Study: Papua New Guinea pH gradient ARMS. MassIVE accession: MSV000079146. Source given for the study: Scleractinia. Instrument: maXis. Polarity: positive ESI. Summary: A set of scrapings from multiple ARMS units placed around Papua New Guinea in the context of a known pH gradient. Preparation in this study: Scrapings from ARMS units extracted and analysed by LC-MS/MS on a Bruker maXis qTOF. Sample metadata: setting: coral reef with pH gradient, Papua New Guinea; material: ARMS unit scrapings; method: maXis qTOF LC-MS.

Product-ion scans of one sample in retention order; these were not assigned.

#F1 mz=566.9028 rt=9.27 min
129.984 / 92
158.963 / 616
159.123 / 102
183.113 / 97
189.122 / 96
195.113 / 99
223.165 / 89
226.952 / 1000
254.203 / 96
284.294 / 92
296.161 / 123
305.167 / 114
430.310 / 99
550.560 / 107

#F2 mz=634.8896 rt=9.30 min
109.104 / 115
119.082 / 128
158.960 / 272
199.147 / 172
226.947 / 1000
262.252 / 168
285.223 / 163
294.944 / 177
297.257 / 119
333.235 / 265
334.244 / 119
362.916 / 212
399.284 / 115
566.398 / 128

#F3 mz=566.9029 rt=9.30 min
119.086 / 79
145.102 / 79
158.962 / 483
159.114 / 114
167.099 / 76
171.116 / 86
185.135 / 86
226.950 / 1000
257.191 / 78
265.183 / 78
353.120 / 107
359.246 / 90
373.254 / 97
436.291 / 88

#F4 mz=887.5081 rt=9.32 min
226.948 / 493
378.921 / 191
517.280 / 230
522.396 / 211
554.338 / 204
615.196 / 197
621.359 / 204
749.517 / 174
789.460 / 191
819.497 / 1000
820.505 / 415
821.504 / 303
841.501 / 227
884.386 / 181

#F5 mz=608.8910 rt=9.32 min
132.987 / 115
173.085 / 124
200.950 / 1000
201.953 / 200
226.947 / 220
294.979 / 118
315.237 / 155
336.927 / 340
354.240 / 113
442.160 / 122
473.293 / 113
576.867 / 131
592.599 / 120
606.553 / 124

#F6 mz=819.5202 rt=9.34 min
167.089 / 425
184.070 / 434
191.923 / 442
200.953 / 522
226.946 / 1000
345.251 / 531
408.948 / 425
532.226 / 566
532.869 / 504
603.090 / 478
617.446 / 460
750.590 / 434
760.562 / 478
817.679 / 460

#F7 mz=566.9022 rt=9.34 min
107.085 / 87
145.100 / 97
157.100 / 162
158.962 / 375
169.094 / 90
191.141 / 100
197.127 / 138
223.145 / 101
226.949 / 1000
228.957 / 121
249.123 / 90
255.216 / 90
289.204 / 97
338.268 / 166

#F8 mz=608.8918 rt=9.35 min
129.986 / 119
145.105 / 121
177.032 / 136
200.950 / 1000
226.948 / 345
249.157 / 130
296.150 / 145
303.202 / 121
336.926 / 349
401.943 / 123
435.290 / 116
500.038 / 125
606.402 / 121
606.663 / 121

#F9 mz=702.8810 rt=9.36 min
122.097 / 59
158.957 / 66
220.103 / 59
226.949 / 1000
227.960 / 78
285.940 / 59
298.937 / 60
357.163 / 66
359.884 / 59
362.923 / 151
430.906 / 112
547.159 / 83
699.483 / 60
699.536 / 71

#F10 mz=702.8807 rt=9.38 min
226.950 / 1000
227.951 / 72
294.941 / 209
362.925 / 387
363.928 / 83
386.200 / 83
427.100 / 68
430.918 / 249
431.911 / 132
432.923 / 82
488.868 / 68
499.905 / 74
568.436 / 138
569.431 / 74

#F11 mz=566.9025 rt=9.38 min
119.099 / 91
145.099 / 84
158.960 / 388
159.964 / 134
161.131 / 85
172.117 / 80
173.135 / 88
226.951 / 1000
227.947 / 129
241.081 / 87
263.191 / 85
293.148 / 130
321.207 / 87
431.313 / 88

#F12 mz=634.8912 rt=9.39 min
135.114 / 99
149.129 / 110
150.125 / 97
158.961 / 488
226.950 / 1000
243.939 / 110
259.203 / 100
280.261 / 112
294.935 / 129
295.151 / 127
362.925 / 149
435.348 / 105
568.424 / 192
569.434 / 124

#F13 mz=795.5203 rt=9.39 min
184.070 / 647
186.074 / 442
215.180 / 388
226.948 / 1000
308.136 / 367
371.251 / 388
402.694 / 374
408.908 / 415
436.371 / 408
519.282 / 538
519.326 / 394
520.338 / 381
791.548 / 388
793.498 / 633

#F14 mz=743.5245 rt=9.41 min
138.052 / 276
158.964 / 389
200.950 / 692
221.083 / 281
226.951 / 502
264.925 / 258
268.944 / 262
336.924 / 1000
362.924 / 457
404.919 / 575
406.931 / 416
474.937 / 262
506.415 / 312
516.221 / 285

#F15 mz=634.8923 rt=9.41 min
126.028 / 79
158.965 / 220
226.949 / 1000
227.953 / 231
294.946 / 116
295.943 / 85
313.287 / 89
314.888 / 76
362.926 / 211
399.249 / 132
588.475 / 75
625.839 / 105
631.613 / 73
632.623 / 96

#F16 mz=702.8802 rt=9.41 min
158.963 / 117
207.101 / 106
226.951 / 1000
239.240 / 117
294.938 / 164
302.981 / 117
315.146 / 102
362.930 / 351
430.916 / 162
432.286 / 126
591.438 / 119
633.555 / 100
699.492 / 113
700.572 / 102

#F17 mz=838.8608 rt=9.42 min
207.104 / 160
226.950 / 536
227.953 / 200
294.934 / 229
362.926 / 872
367.915 / 144
430.919 / 1000
431.915 / 181
498.902 / 491
566.903 / 181
761.564 / 165
769.498 / 405
770.498 / 381
771.498 / 160

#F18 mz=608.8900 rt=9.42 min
58.941 / 147
97.076 / 162
109.102 / 129
121.099 / 319
200.952 / 1000
201.169 / 129
250.123 / 142
271.070 / 127
287.053 / 162
335.176 / 139
336.927 / 301
407.124 / 132
593.458 / 170
605.573 / 127

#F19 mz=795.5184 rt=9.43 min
184.071 / 535
200.955 / 379
226.952 / 1000
256.209 / 273
265.962 / 318
309.242 / 273
363.937 / 328
375.269 / 389
379.190 / 439
398.210 / 541
434.913 / 293
498.894 / 283
543.297 / 404
665.395 / 384

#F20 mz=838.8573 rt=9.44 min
226.953 / 326
294.938 / 360
362.927 / 872
421.296 / 145
430.915 / 1000
431.922 / 219
432.861 / 145
498.896 / 493
520.284 / 167
566.889 / 167
734.808 / 181
769.490 / 371
770.474 / 160
773.600 / 155

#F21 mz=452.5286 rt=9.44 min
88.081 / 582
104.060 / 636
200.959 / 709
226.953 / 1000
242.735 / 454
243.032 / 727
251.943 / 636
256.216 / 872
261.271 / 564
371.301 / 818
386.185 / 964
449.426 / 473
450.498 / 564

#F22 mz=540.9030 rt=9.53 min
132.982 / 145
158.963 / 153
200.949 / 1000
214.173 / 119
265.954 / 137
289.179 / 184
301.177 / 111
335.214 / 137
455.209 / 142
471.287 / 254
472.300 / 122
475.376 / 135
537.614 / 176
538.616 / 220

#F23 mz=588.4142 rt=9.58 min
159.114 / 777
200.949 / 1000
203.178 / 829
226.147 / 803
249.145 / 763
255.095 / 698
263.152 / 698
301.251 / 698
317.201 / 829
336.918 / 935
404.909 / 816
518.319 / 711
547.430 / 724
585.521 / 711

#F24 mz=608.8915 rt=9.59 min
129.989 / 203
200.952 / 1000
202.958 / 192
226.949 / 391
243.940 / 211
270.972 / 192
307.226 / 184
373.222 / 184
378.906 / 226
404.917 / 184
411.312 / 184
539.388 / 214
540.901 / 195
547.377 / 192

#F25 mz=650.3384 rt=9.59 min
200.948 / 681
226.951 / 1000
243.070 / 585
243.945 / 978
286.127 / 670
340.213 / 553
356.891 / 532
362.927 / 574
377.104 / 596
378.906 / 542
379.283 / 617
415.318 / 521
447.922 / 564
518.313 / 617

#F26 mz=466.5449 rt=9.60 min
129.990 / 452
145.099 / 474
158.963 / 781
218.160 / 350
226.950 / 1000
242.280 / 255
270.320 / 321
329.250 / 307
354.796 / 234
378.903 / 241
427.303 / 212
463.878 / 204
464.243 / 336
464.560 / 380

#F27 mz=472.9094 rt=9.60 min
119.085 / 142
129.987 / 110
158.965 / 110
189.960 / 169
200.952 / 1000
226.943 / 201
265.957 / 114
291.892 / 110
336.929 / 218
377.336 / 108
453.343 / 99
456.437 / 131
468.726 / 102
471.288 / 292

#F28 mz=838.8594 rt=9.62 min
158.963 / 128
217.097 / 143
226.953 / 312
250.167 / 156
294.934 / 346
360.891 / 122
362.925 / 504
363.930 / 214
430.916 / 1000
566.896 / 231
702.878 / 218
734.529 / 126
771.509 / 385
772.512 / 167

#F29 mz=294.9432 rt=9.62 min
90.978 / 209
155.081 / 108
158.963 / 1000
161.069 / 52
163.147 / 106
175.120 / 147
182.901 / 106
226.953 / 297
227.956 / 121
253.183 / 134
268.047 / 82
273.701 / 151
281.082 / 82
293.267 / 93

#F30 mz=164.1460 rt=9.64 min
106.059 / 172
107.086 / 244
120.076 / 159
121.086 / 612
122.067 / 156
122.096 / 188
134.096 / 1000
135.102 / 690
136.104 / 153
148.114 / 216
149.118 / 444
149.151 / 169
150.118 / 156

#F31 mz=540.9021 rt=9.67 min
108.085 / 169
129.984 / 196
130.995 / 219
132.991 / 173
158.960 / 169
197.965 / 169
200.950 / 1000
202.951 / 169
242.935 / 219
265.960 / 176
310.944 / 199
337.843 / 166
472.298 / 183
538.396 / 179

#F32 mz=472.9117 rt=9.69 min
129.988 / 378
134.998 / 539
135.119 / 337
158.963 / 461
200.951 / 1000
205.084 / 223
244.210 / 301
271.128 / 238
310.938 / 254
350.229 / 337
425.329 / 228
470.536 / 249
471.322 / 352
471.371 / 228

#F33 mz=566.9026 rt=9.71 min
123.129 / 39
158.963 / 349
161.089 / 45
163.032 / 42
193.161 / 36
226.950 / 1000
227.951 / 68
228.945 / 34
241.187 / 40
242.254 / 44
294.931 / 76
336.241 / 36
428.850 / 35
504.374 / 56

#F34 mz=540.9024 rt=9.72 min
90.975 / 169
120.085 / 207
137.057 / 186
150.127 / 169
200.951 / 1000
226.949 / 210
242.945 / 172
257.155 / 219
285.073 / 169
310.929 / 210
317.907 / 169
336.932 / 180
461.044 / 198
539.361 / 169

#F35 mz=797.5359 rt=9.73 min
158.964 / 1000
182.075 / 585
184.073 / 979
200.954 / 606
226.951 / 1000
336.931 / 564
382.250 / 553
395.285 / 766
556.874 / 553
570.463 / 606
644.604 / 585
659.432 / 575
696.864 / 553
733.693 / 691

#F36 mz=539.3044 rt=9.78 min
120.096 / 112
159.114 / 139
174.952 / 127
185.133 / 120
200.950 / 1000
226.948 / 282
241.208 / 133
265.960 / 125
266.972 / 154
309.227 / 129
334.178 / 131
504.306 / 135
536.610 / 346
537.611 / 174

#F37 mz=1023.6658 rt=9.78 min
226.952 / 106
259.074 / 32
523.319 / 1000
524.319 / 420
525.325 / 83
525.412 / 31
527.139 / 39
924.328 / 32

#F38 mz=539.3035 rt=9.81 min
107.086 / 169
119.088 / 260
132.987 / 133
150.124 / 145
158.962 / 149
174.972 / 145
185.128 / 231
200.950 / 1000
265.957 / 296
299.171 / 137
300.287 / 260
378.915 / 181
536.612 / 229
537.614 / 381

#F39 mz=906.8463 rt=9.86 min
158.961 / 236
226.950 / 408
252.102 / 122
309.162 / 126
362.927 / 424
430.913 / 1000
431.001 / 133
466.535 / 166
498.897 / 369
566.894 / 495
634.869 / 128
702.874 / 151
771.495 / 147
904.479 / 190

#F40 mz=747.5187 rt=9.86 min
158.963 / 392
200.948 / 1000
226.945 / 724
226.967 / 281
243.927 / 302
271.982 / 332
336.922 / 880
366.924 / 297
404.914 / 835
443.263 / 286
472.890 / 618
582.384 / 281
608.869 / 281
745.469 / 447

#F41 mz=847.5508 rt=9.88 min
158.963 / 332
226.948 / 1000
232.918 / 271
352.920 / 215
378.926 / 227
448.815 / 255
498.882 / 243
504.325 / 207
506.343 / 275
578.849 / 231
713.482 / 207
761.666 / 231
843.514 / 263
845.854 / 251

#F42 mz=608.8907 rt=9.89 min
129.987 / 250
158.960 / 465
200.950 / 1000
201.954 / 162
226.950 / 346
230.926 / 136
243.943 / 181
336.919 / 431
378.905 / 138
434.893 / 141
467.128 / 178
540.432 / 189
569.437 / 277
570.440 / 229

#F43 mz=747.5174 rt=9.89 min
158.962 / 274
200.951 / 653
201.947 / 242
226.947 / 553
268.938 / 210
336.925 / 1000
362.923 / 258
377.266 / 222
378.899 / 206
404.909 / 742
466.534 / 230
469.367 / 238
508.275 / 222
514.901 / 270

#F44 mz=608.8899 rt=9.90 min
129.986 / 133
149.068 / 135
161.131 / 156
197.971 / 126
200.950 / 1000
226.950 / 614
265.951 / 126
268.942 / 159
336.923 / 201
368.012 / 129
375.237 / 161
414.289 / 145
446.899 / 140
539.412 / 147

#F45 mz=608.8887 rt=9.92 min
142.934 / 62
158.962 / 59
188.140 / 62
200.950 / 1000
226.951 / 185
257.147 / 61
265.972 / 75
268.939 / 74
325.170 / 59
336.927 / 114
377.273 / 85
540.445 / 67
543.313 / 69
606.419 / 71

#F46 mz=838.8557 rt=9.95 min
158.963 / 157
226.949 / 471
227.962 / 85
265.955 / 85
294.937 / 203
362.924 / 614
363.934 / 91
430.913 / 1000
431.908 / 84
432.913 / 105
498.901 / 234
566.894 / 128
636.888 / 122
638.868 / 87

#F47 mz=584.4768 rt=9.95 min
158.965 / 407
175.948 / 495
200.951 / 583
226.950 / 1000
243.939 / 845
254.250 / 371
257.154 / 304
276.942 / 356
342.321 / 330
351.239 / 552
362.919 / 304
422.504 / 315
509.530 / 356
548.519 / 309

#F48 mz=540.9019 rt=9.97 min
130.996 / 126
145.103 / 129
158.911 / 126
163.146 / 141
197.979 / 166
200.950 / 1000
201.951 / 166
226.956 / 327
268.937 / 146
310.931 / 153
338.921 / 129
448.363 / 131
537.611 / 149
538.603 / 156

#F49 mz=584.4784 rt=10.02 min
107.966 / 228
143.077 / 223
200.956 / 277
226.949 / 1000
227.954 / 237
242.931 / 295
243.941 / 254
310.837 / 245
310.910 / 232
311.016 / 228
447.177 / 259
511.408 / 263
582.476 / 259
582.582 / 330

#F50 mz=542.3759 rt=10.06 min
174.115 / 94
200.950 / 694
227.105 / 1000
228.111 / 110
229.102 / 156
270.111 / 121
295.233 / 238
296.229 / 95
314.299 / 103
338.244 / 270
430.236 / 340
431.236 / 233
431.285 / 92
432.236 / 98

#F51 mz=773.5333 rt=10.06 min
129.986 / 62
158.963 / 65
224.149 / 60
226.950 / 1000
294.934 / 147
362.926 / 512
363.922 / 80
430.913 / 173
435.321 / 63
493.276 / 72
495.287 / 86
498.890 / 84
522.346 / 62
771.893 / 61

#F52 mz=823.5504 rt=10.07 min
145.102 / 633
158.966 / 786
226.951 / 1000
227.955 / 909
263.187 / 571
265.962 / 562
292.173 / 602
336.924 / 582
430.915 / 582
566.403 / 521
599.863 / 562
608.876 / 796
819.619 / 582
821.689 / 562

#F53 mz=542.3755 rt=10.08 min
98.983 / 127
114.997 / 157
166.023 / 137
200.949 / 1000
201.959 / 191
227.104 / 623
227.939 / 152
265.964 / 120
270.115 / 373
289.138 / 147
295.239 / 164
333.071 / 154
540.354 / 189
540.447 / 132

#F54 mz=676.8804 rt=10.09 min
129.983 / 172
135.099 / 209
200.954 / 387
216.914 / 219
217.923 / 232
226.945 / 652
243.941 / 199
270.972 / 225
336.923 / 1000
345.195 / 172
362.919 / 209
404.911 / 762
472.889 / 331
674.600 / 189

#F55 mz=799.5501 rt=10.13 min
129.989 / 161
136.109 / 169
183.119 / 189
216.918 / 166
226.950 / 414
265.963 / 299
430.936 / 183
448.901 / 161
459.906 / 256
556.891 / 163
608.885 / 197
625.508 / 169
797.640 / 189
799.539 / 1000

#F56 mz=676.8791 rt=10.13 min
158.962 / 187
226.952 / 454
251.057 / 166
307.150 / 196
336.932 / 1000
362.916 / 196
363.936 / 160
401.930 / 225
404.916 / 608
447.913 / 240
470.366 / 157
472.902 / 374
542.354 / 169
610.492 / 318

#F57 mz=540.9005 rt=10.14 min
129.985 / 428
158.113 / 159
158.965 / 462
199.216 / 168
200.953 / 1000
227.112 / 277
227.954 / 240
252.873 / 153
265.966 / 171
270.114 / 202
321.175 / 168
339.176 / 145
475.377 / 150
539.331 / 277

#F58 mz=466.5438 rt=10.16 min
134.998 / 504
147.124 / 432
158.965 / 1000
172.115 / 451
176.067 / 504
197.976 / 523
226.949 / 748
228.230 / 414
242.286 / 424
330.239 / 459
333.251 / 640
358.354 / 432
376.369 / 541
411.258 / 469

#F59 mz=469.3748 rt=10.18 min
119.086 / 271
129.987 / 783
130.987 / 225
155.074 / 267
158.964 / 229
210.076 / 283
220.211 / 233
242.283 / 208
250.060 / 238
330.160 / 213
409.307 / 217
466.534 / 1000
467.089 / 213
467.542 / 788

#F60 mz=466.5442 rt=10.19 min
125.132 / 568
129.989 / 431
158.962 / 461
197.976 / 402
200.947 / 647
205.181 / 451
226.951 / 1000
242.281 / 520
243.293 / 539
264.935 / 539
265.045 / 500
284.936 / 382
330.243 / 520
437.944 / 461

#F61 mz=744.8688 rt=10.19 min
158.962 / 281
165.094 / 205
200.950 / 738
226.946 / 1000
265.961 / 672
336.930 / 951
385.904 / 172
404.917 / 372
430.918 / 235
435.312 / 260
447.905 / 221
472.917 / 208
650.864 / 172
678.609 / 342

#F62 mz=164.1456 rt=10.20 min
108.969 / 127
120.082 / 265
121.090 / 292
122.104 / 184
133.079 / 118
134.096 / 684
135.102 / 1000
136.106 / 377
147.097 / 125
148.109 / 556
149.117 / 473
150.121 / 184
160.092 / 140
164.143 / 282

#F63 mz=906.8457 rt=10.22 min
158.958 / 99
216.911 / 94
226.949 / 189
242.917 / 92
333.955 / 94
362.927 / 939
430.912 / 1000
472.902 / 125
498.903 / 347
527.863 / 95
566.892 / 234
634.889 / 198
718.853 / 101
773.511 / 241

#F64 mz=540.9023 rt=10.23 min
137.110 / 124
142.938 / 96
158.963 / 91
200.950 / 1000
203.234 / 94
226.947 / 111
265.954 / 167
268.934 / 96
270.115 / 200
314.298 / 94
336.924 / 247
404.936 / 104
497.387 / 102
539.347 / 89

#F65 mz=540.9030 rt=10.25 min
133.980 / 139
158.926 / 159
158.960 / 237
185.138 / 154
200.950 / 1000
201.957 / 174
226.948 / 400
242.932 / 136
270.111 / 146
302.153 / 154
311.920 / 166
322.268 / 141
334.155 / 149
349.160 / 146

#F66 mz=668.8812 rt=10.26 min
226.949 / 1000
227.951 / 196
265.955 / 213
294.939 / 316
305.114 / 220
362.921 / 251
379.909 / 210
430.912 / 299
437.189 / 217
465.206 / 354
566.884 / 271
635.901 / 220
665.546 / 203
666.488 / 258

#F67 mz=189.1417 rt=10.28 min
106.899 / 126
120.083 / 115
130.066 / 148
132.075 / 141
134.094 / 1000
135.100 / 145
148.105 / 122
149.119 / 698
150.135 / 141
159.087 / 136
160.113 / 115
171.104 / 150
174.124 / 148
175.133 / 143

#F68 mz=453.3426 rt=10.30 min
115.053 / 97
124.909 / 70
134.096 / 97
187.036 / 1000
187.066 / 81
188.038 / 185
205.047 / 93
209.145 / 81
210.177 / 94
226.948 / 70
291.198 / 86
386.299 / 121
411.326 / 116
453.340 / 115

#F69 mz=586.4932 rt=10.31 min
158.965 / 515
193.000 / 477
226.949 / 738
227.103 / 508
236.148 / 477
257.151 / 1000
312.125 / 823
320.265 / 600
353.276 / 546
465.933 / 469
500.380 / 723
554.382 / 546
583.422 / 715
584.547 / 585

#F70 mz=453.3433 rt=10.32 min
122.912 / 49
140.958 / 60
158.963 / 108
187.034 / 1000
188.039 / 133
189.046 / 79
200.947 / 50
205.044 / 48
226.946 / 58
337.159 / 73
385.178 / 74
385.297 / 49
411.319 / 121
453.337 / 58

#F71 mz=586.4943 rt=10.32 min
146.115 / 343
150.126 / 320
157.986 / 326
158.962 / 392
226.948 / 1000
227.104 / 868
243.936 / 425
265.970 / 382
312.123 / 790
315.130 / 332
335.225 / 320
336.268 / 326
353.262 / 514
513.395 / 403

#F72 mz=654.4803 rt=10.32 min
158.963 / 287
176.939 / 186
200.949 / 318
226.948 / 1000
243.944 / 238
336.926 / 238
387.181 / 163
404.910 / 158
586.477 / 922
587.484 / 455
588.476 / 168
608.474 / 194
609.454 / 147
652.455 / 204

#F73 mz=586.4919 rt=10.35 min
158.962 / 523
160.964 / 201
200.943 / 264
226.944 / 1000
257.143 / 209
265.959 / 209
311.939 / 205
312.242 / 244
328.185 / 252
354.258 / 229
362.919 / 205
402.934 / 248
437.341 / 233
453.253 / 229

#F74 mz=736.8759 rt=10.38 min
158.965 / 151
186.127 / 172
226.947 / 1000
362.926 / 229
430.914 / 267
462.876 / 160
494.244 / 157
494.564 / 249
496.574 / 175
532.858 / 151
533.188 / 157
566.886 / 157
667.529 / 525
668.525 / 208

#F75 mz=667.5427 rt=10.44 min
158.964 / 560
159.968 / 198
216.926 / 210
226.947 / 1000
258.933 / 207
285.264 / 167
294.935 / 233
327.231 / 167
362.926 / 333
383.248 / 267
397.105 / 158
430.913 / 336
665.457 / 167
665.556 / 224

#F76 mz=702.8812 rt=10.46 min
158.963 / 147
226.950 / 1000
227.954 / 78
294.939 / 205
295.939 / 40
336.919 / 31
362.926 / 287
403.229 / 31
430.911 / 155
635.414 / 33

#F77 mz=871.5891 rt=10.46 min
158.965 / 330
226.950 / 1000
227.968 / 199
349.254 / 187
362.922 / 237
431.892 / 190
495.565 / 187
566.886 / 333
592.265 / 277
593.278 / 639
594.302 / 424
595.292 / 246
801.542 / 277
871.581 / 757

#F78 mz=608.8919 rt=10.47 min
142.972 / 203
158.964 / 250
159.034 / 187
164.920 / 326
200.952 / 1000
200.985 / 206
201.953 / 174
202.948 / 180
226.950 / 503
227.965 / 165
336.918 / 190
495.602 / 190
606.414 / 171
606.695 / 184

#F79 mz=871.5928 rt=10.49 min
158.966 / 272
203.138 / 184
216.920 / 213
226.948 / 940
247.128 / 188
362.922 / 522
498.894 / 253
556.869 / 206
592.269 / 209
593.278 / 1000
594.278 / 419
595.287 / 266
725.834 / 213
770.870 / 331

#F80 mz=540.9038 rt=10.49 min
119.084 / 137
129.985 / 200
132.985 / 143
135.001 / 189
142.937 / 329
150.131 / 180
158.960 / 183
197.971 / 149
200.950 / 1000
226.949 / 363
254.246 / 137
294.941 / 169
382.181 / 157
476.185 / 154

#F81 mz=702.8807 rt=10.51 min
90.973 / 41
158.962 / 161
160.972 / 35
226.949 / 1000
227.951 / 124
228.948 / 53
294.934 / 122
352.892 / 39
362.925 / 348
367.177 / 34
430.914 / 93
498.925 / 38
549.148 / 38
634.534 / 39

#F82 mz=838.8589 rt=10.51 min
121.099 / 115
158.960 / 154
159.968 / 106
226.951 / 708
265.958 / 102
294.937 / 206
362.926 / 806
430.911 / 1000
431.907 / 194
433.903 / 105
494.578 / 108
498.902 / 331
566.884 / 195
705.623 / 131

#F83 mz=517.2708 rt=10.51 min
140.958 / 346
158.961 / 742
175.950 / 340
191.063 / 402
200.950 / 528
200.971 / 365
226.947 / 1000
242.930 / 333
449.340 / 598
487.240 / 333
489.281 / 333
501.341 / 340
514.478 / 340
515.365 / 503

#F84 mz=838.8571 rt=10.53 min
158.964 / 123
226.951 / 752
360.328 / 95
362.926 / 797
363.938 / 107
364.939 / 103
430.919 / 1000
431.907 / 105
498.906 / 163
499.915 / 116
566.886 / 95
702.860 / 93
722.052 / 88
770.884 / 108

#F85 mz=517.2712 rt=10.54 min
107.970 / 644
135.001 / 515
157.103 / 574
158.963 / 1000
226.957 / 752
251.182 / 564
270.320 / 515
311.121 / 544
327.064 / 525
406.241 / 614
460.246 / 673
515.347 / 852
515.472 / 495
515.525 / 604

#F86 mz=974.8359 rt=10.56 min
226.951 / 923
294.940 / 302
362.928 / 283
430.919 / 745
486.128 / 178
498.903 / 1000
566.886 / 883
567.898 / 225
634.878 / 172
670.490 / 169
702.396 / 160
770.856 / 231
935.814 / 222
942.676 / 182

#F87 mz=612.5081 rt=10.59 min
158.961 / 184
200.952 / 311
226.952 / 224
257.146 / 211
258.146 / 164
289.177 / 144
298.913 / 157
379.284 / 286
437.334 / 224
524.824 / 132
609.415 / 144
609.510 / 152
610.862 / 162
612.502 / 1000

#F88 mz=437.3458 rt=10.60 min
107.965 / 774
166.960 / 822
172.039 / 1000
173.024 / 855
237.046 / 758
239.055 / 968
252.877 / 919
277.144 / 774
277.190 / 806
301.202 / 678
369.247 / 774
372.171 / 694
386.090 / 871
435.376 / 726

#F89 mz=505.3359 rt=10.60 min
124.113 / 135
173.118 / 106
177.164 / 112
183.123 / 130
212.998 / 121
226.949 / 160
239.053 / 119
435.376 / 115
435.729 / 128
437.335 / 1000
438.336 / 540
439.356 / 142
445.362 / 124
457.323 / 124

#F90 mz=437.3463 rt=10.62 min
123.040 / 859
150.124 / 453
172.044 / 1000
184.886 / 726
191.035 / 604
197.076 / 519
205.159 / 472
224.122 / 519
236.088 / 557
237.103 / 547
305.203 / 453
321.203 / 472
378.145 / 481
395.179 / 585

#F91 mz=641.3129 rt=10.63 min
150.124 / 258
181.084 / 123
226.943 / 294
228.946 / 154
244.942 / 128
265.964 / 128
333.260 / 154
367.241 / 135
375.942 / 149
437.332 / 1000
438.336 / 611
463.330 / 128
638.514 / 180
638.569 / 130
